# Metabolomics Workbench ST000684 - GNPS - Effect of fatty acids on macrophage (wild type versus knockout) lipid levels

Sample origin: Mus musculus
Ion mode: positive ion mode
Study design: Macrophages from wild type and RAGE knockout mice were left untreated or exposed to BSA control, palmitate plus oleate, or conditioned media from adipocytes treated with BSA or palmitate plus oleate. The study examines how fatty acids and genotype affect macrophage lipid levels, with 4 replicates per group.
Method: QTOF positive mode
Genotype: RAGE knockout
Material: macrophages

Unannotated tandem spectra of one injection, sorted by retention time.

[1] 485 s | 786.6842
184.0723 74
266.2848 6
284.3000 5
339.2802 3
340.3015 4
340.3652 7
341.3077 5
390.2776 8
391.2773 5
395.3484 20
396.3487 12
588.6086 9
601.5134 13
606.5959 17
606.6152 44
606.6487 5
624.6292 100
645.6152 31
645.6545 8
734.5720 5
768.6623 14

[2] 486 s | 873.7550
184.0730 15
815.6978 100
873.7516 17

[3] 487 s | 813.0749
184.0731 100
185.0765 3
207.9995 2
341.3081 8
342.3124 3
627.5300 15
628.5394 69
632.6189 3
633.6448 10
650.6498 6
651.6349 2
651.6600 6
671.5969 3
780.6791 3
794.6663 3
795.6711 11
795.7063 3

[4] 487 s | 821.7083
184.0732 3
608.6221 1
636.5936 1
638.6373 5
762.6288 17
821.6986 100

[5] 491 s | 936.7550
184.0734 5
656.5944 4
657.5975 12
658.6007 15
837.6733 2
838.6820 5
838.7120 2
878.6977 86
936.7449 100

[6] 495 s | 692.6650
59.0632 8
301.1402 6
302.1453 4
413.2676 13
414.2697 21
419.3447 1
577.5160 25
616.6030 3
634.6086 1
657.5651 2
657.5934 1
674.6462 1
675.4908 1
675.5870 2
675.6313 1
690.4510 1
692.6663 100

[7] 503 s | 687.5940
113.1319 1
119.0858 2
123.1170 2
149.0220 22
149.1322 1
150.0246 6
167.0344 4
168.0379 4
175.1482 1
189.1655 1
205.0842 5
206.0921 3
261.1471 2
262.1491 1
279.1554 14
280.1622 13
336.2527 1
367.3564 1
391.2812 27
392.2889 35
408.3130 2
409.3062 4
409.3704 1
604.5095 1
605.5405 2
625.5048 1
629.5885 1
651.6254 4
652.4109 2
669.5880 2
669.6172 3
670.5866 2
670.6204 2
687.5986 100

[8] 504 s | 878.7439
184.0731 9
277.2157 5
463.3395 6
465.3562 2
505.3865 2
549.4841 24
551.5042 2
561.4493 5
577.5253 3
579.5363 3
587.4650 28
589.4836 21
591.5033 4
605.4736 5
605.5455 2
607.4877 2
615.4953 6
719.5857 19
737.6395 100
818.5743 2
819.6284 5
825.7022 6
843.7079 39
861.7179 7

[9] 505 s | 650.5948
252.2688 2
253.2711 3
264.2681 22
265.2719 28
266.2751 12
282.2781 4
283.2822 5
602.6163 4
614.6142 16
630.6167 4
631.6194 2
632.6249 100

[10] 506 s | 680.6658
59.0631 16
264.2667 2
381.3043 1
439.2011 1
495.2664 4
551.3296 5
604.6055 5
607.3916 6
622.6096 1
663.4528 24
664.4524 1
678.4894 1
680.6655 100

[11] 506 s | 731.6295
184.0721 3
264.2681 4
390.3756 4
612.6089 27
612.6517 2
630.6174 100
671.6171 3
731.6219 56

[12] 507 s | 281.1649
121.0282 4
122.0325 4
123.0347 3
149.0231 56
150.0267 73
151.0281 100
205.0873 2
206.0888 7
207.0920 15
281.1645 22
